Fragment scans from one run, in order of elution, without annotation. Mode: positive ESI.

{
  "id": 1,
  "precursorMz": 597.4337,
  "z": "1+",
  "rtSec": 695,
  "mz": [397.257,453.317,597.431],
  "RelativeIntensity": [5,5,999]
}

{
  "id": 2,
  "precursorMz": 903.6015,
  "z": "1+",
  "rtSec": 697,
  "mz": [53.079,62.058,107.114,233.916,258.772,307.242,346.666,457.279,494.395,599.819,719.212,903.599],
  "RelativeIntensity": [9,10,11,10,11,11,10,14,10,9,10,999]
}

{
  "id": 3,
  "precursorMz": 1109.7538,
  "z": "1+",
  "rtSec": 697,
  "mz": [1109.748,1109.952,1110.050],
  "RelativeIntensity": [999,40,35]
}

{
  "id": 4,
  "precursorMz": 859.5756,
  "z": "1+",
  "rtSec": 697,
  "mz": [76.105,127.122,144.021,161.004,164.020,292.241,335.988,413.250,449.045,457.273,495.127,501.298,545.324,575.051,613.730,736.131,771.286,859.571],
  "RelativeIntensity": [7,8,8,8,7,7,8,8,7,15,7,21,8,8,7,7,7,999]
}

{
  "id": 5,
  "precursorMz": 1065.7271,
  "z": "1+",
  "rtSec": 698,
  "mz": [1065.722,1065.916,1066.005],
  "RelativeIntensity": [999,44,40]
}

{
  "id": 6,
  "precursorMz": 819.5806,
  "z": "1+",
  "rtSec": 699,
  "mz": [55.025,87.978,113.947,125.880,133.055,144.158,144.909,307.056,314.904,337.209,435.674,456.395,588.808,725.386,729.374,748.531,817.554,819.588],
  "RelativeIntensity": [19,17,16,16,17,20,18,17,21,19,16,17,17,19,19,19,72,999]
}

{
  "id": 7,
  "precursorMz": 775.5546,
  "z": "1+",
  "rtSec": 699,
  "mz": [463.252,775.551],
  "RelativeIntensity": [5,999]
}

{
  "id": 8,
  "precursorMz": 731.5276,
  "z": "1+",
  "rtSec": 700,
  "mz": [731.525,731.685],
  "RelativeIntensity": [999,27]
}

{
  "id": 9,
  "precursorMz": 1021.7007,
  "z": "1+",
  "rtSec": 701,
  "mz": [1021.697,1021.883,1021.962],
  "RelativeIntensity": [999,38,34]
}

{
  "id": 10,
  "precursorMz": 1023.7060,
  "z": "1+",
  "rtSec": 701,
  "mz": [1021.696,1021.881,1021.962,1023.702],
  "RelativeIntensity": [999,32,29,572]
}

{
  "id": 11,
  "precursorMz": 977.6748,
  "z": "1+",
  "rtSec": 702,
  "mz": [977.670,977.843,977.921],
  "RelativeIntensity": [999,35,36]
}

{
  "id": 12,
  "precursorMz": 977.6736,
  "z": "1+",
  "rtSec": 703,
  "mz": [977.670,977.920],
  "RelativeIntensity": [999,34]
}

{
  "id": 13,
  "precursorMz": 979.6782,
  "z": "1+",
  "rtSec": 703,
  "mz": [977.670,977.844,977.920,979.675],
  "RelativeIntensity": [999,29,32,593]
}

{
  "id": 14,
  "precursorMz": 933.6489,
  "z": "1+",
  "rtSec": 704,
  "mz": [933.645,933.801,933.878],
  "RelativeIntensity": [999,51,37]
}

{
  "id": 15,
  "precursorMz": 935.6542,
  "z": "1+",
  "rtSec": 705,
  "mz": [933.645,933.805,933.878,935.651],
  "RelativeIntensity": [999,30,33,638]
}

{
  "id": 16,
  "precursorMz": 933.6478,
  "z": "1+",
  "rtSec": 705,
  "mz": [933.645,933.802,933.878],
  "RelativeIntensity": [999,40,39]
}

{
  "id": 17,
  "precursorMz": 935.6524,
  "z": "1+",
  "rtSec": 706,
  "mz": [933.645,933.802,933.879,935.651],
  "RelativeIntensity": [999,49,40,641]
}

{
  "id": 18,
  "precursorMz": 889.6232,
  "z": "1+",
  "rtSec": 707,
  "mz": [889.618,889.764,889.835],
  "RelativeIntensity": [999,48,40]
}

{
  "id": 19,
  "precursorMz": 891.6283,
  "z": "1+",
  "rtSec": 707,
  "mz": [889.618,889.766,889.835,891.624],
  "RelativeIntensity": [999,37,36,640]
}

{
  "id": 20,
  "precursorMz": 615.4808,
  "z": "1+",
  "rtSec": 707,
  "mz": [615.478,615.602],
  "RelativeIntensity": [999,30]
}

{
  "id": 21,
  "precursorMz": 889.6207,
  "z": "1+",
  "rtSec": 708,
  "mz": [889.619,889.836],
  "RelativeIntensity": [999,26]
}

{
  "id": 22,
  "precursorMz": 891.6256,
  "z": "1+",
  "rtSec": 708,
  "mz": [889.619,889.767,889.837,891.625],
  "RelativeIntensity": [999,39,35,675]
}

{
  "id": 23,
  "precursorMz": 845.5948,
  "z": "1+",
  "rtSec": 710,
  "mz": [845.593,845.729,845.794],
  "RelativeIntensity": [999,28,29]
}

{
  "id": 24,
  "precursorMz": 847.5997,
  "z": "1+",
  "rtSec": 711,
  "mz": [845.592,845.729,845.794,847.598],
  "RelativeIntensity": [999,43,31,706]
}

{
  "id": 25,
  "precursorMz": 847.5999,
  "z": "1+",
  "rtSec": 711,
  "mz": [845.593,847.599],
  "RelativeIntensity": [999,774]
}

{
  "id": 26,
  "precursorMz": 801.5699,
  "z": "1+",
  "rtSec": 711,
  "mz": [801.567],
  "RelativeIntensity": [999]
}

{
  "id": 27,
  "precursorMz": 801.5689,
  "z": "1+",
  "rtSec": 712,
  "mz": [801.567],
  "RelativeIntensity": [999]
}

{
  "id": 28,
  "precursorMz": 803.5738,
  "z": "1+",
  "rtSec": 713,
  "mz": [801.566,803.572],
  "RelativeIntensity": [999,872]
}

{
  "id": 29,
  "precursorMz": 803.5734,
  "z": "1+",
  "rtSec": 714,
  "mz": [801.567,801.694,803.573],
  "RelativeIntensity": [999,40,826]
}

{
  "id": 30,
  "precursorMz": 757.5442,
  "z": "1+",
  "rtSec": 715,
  "mz": [557.364,757.541],
  "RelativeIntensity": [6,999]
}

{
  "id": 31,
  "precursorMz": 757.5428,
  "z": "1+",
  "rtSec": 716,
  "mz": [557.364,757.541],
  "RelativeIntensity": [5,999]
}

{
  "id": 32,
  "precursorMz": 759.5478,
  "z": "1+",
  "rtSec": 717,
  "mz": [757.541,759.546],
  "RelativeIntensity": [795,999]
}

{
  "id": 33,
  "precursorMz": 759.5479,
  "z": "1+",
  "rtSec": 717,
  "mz": [757.540,759.546],
  "RelativeIntensity": [752,999]
}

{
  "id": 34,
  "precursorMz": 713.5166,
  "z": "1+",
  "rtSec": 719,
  "mz": [713.515],
  "RelativeIntensity": [999]
}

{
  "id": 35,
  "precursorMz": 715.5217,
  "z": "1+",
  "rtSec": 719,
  "mz": [713.513,715.520],
  "RelativeIntensity": [400,999]
}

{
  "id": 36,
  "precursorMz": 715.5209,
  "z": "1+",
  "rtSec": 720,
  "mz": [713.514,715.521],
  "RelativeIntensity": [402,999]
}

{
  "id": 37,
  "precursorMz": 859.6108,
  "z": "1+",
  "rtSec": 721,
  "mz": [419.221,859.607],
  "RelativeIntensity": [6,999]
}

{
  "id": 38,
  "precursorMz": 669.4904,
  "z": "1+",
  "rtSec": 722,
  "mz": [669.489],
  "RelativeIntensity": [999]
}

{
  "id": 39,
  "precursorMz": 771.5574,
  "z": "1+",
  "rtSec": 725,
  "mz": [85.109,115.865,149.991,196.960,209.198,227.198,318.297,321.793,469.180,503.848,545.170,627.146,631.191,713.473,768.201,771.555],
  "RelativeIntensity": [7,6,11,8,8,8,7,7,8,8,7,7,7,10,8,999]
}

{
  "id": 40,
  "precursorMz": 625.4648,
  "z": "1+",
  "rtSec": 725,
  "mz": [625.463],
  "RelativeIntensity": [999]
}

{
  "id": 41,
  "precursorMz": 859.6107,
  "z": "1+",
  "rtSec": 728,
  "mz": [858.596,859.608],
  "RelativeIntensity": [44,999]
}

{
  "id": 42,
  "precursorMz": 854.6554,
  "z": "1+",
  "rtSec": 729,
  "mz": [51.927,64.079,85.908,98.879,120.001,132.011,145.121,227.199,286.915,408.044,411.017,423.810,428.249,516.586,565.052,698.335,734.907],
  "RelativeIntensity": [705,500,623,584,761,723,604,626,752,672,999,626,703,644,592,668,654]
}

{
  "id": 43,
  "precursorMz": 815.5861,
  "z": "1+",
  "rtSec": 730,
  "mz": [615.394,815.581],
  "RelativeIntensity": [13,999]
}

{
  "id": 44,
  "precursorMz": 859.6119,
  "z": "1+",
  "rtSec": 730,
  "mz": [140.090,659.427,859.607],
  "RelativeIntensity": [9,14,999]
}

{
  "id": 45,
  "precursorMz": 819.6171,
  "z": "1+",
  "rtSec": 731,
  "mz": [817.589,819.613],
  "RelativeIntensity": [75,999]
}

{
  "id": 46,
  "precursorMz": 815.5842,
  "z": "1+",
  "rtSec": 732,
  "mz": [52.955,180.135,221.878,287.951,308.850,356.171,588.373,615.401,616.405,617.403,645.434,686.336,694.174,815.583],
  "RelativeIntensity": [88,90,82,84,91,91,100,353,929,271,82,80,88,999]
}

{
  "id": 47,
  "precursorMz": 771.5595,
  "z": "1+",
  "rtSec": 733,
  "mz": [206.482,571.375,628.456,771.555],
  "RelativeIntensity": [13,12,11,999]
}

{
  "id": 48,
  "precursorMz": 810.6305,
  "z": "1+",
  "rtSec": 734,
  "mz": [65.053,70.887,133.086,185.153,227.200,228.204,241.215,255.233,283.262,311.294,481.858,555.217,556.224,581.235,582.234,608.546,609.390,619.396],
  "RelativeIntensity": [42,44,78,459,999,47,314,113,579,51,45,92,164,80,79,50,48,44]
}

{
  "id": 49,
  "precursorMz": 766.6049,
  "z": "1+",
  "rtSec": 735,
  "mz": [59.941,78.065,120.054,145.056,166.833,227.199,241.215,259.018,303.293,654.783,759.266],
  "RelativeIntensity": [43,48,42,53,43,999,908,48,44,51,53]
}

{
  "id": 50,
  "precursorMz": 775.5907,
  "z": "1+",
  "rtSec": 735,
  "mz": [774.569,775.588,775.708,775.763],
  "RelativeIntensity": [32,999,32,27]
}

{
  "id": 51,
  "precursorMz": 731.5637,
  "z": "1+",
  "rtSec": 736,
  "mz": [731.561,731.671,731.723],
  "RelativeIntensity": [999,38,33]
}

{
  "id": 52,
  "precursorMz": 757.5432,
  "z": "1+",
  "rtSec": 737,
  "mz": [83.033,120.152,127.878,233.213,233.293,246.237,254.201,259.067,335.309,402.780,445.865,463.770,517.992,529.567,557.367,730.142,745.307,757.540],
  "RelativeIntensity": [6,6,7,7,8,6,7,6,6,7,6,6,8,6,12,7,7,999]
}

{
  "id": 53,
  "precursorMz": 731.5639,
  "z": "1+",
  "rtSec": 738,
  "mz": [731.561,731.671,731.722],
  "RelativeIntensity": [999,37,33]
}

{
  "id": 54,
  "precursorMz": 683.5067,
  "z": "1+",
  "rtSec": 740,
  "mz": [483.327,484.331,683.504],
  "RelativeIntensity": [30,14,999]
}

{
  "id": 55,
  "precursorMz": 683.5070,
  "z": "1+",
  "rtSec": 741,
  "mz": [483.328,484.331,683.505],
  "RelativeIntensity": [20,9,999]
}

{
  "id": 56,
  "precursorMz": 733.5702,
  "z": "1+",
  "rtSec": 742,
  "mz": [732.565,733.569,733.731],
  "RelativeIntensity": [999,570,14]
}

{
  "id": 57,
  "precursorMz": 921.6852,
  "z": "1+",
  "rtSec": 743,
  "mz": [104.071,116.928,117.079,119.884,266.285,292.133,324.699,368.131,464.473,580.563,723.202,727.199,730.848,776.376,869.817,881.530,921.679],
  "RelativeIntensity": [18,18,17,17,16,18,19,20,19,18,19,20,21,19,18,20,999]
}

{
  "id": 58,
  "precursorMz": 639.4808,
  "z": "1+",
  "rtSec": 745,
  "mz": [439.300,639.478],
  "RelativeIntensity": [6,999]
}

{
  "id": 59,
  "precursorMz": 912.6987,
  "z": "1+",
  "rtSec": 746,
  "mz": [227.200,255.231,283.262],
  "RelativeIntensity": [999,984,32]
}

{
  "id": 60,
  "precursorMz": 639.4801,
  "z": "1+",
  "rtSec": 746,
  "mz": [639.478],
  "RelativeIntensity": [999]
}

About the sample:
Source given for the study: environmental samples
Instrument: LTQ Orbitrap Elite
Material: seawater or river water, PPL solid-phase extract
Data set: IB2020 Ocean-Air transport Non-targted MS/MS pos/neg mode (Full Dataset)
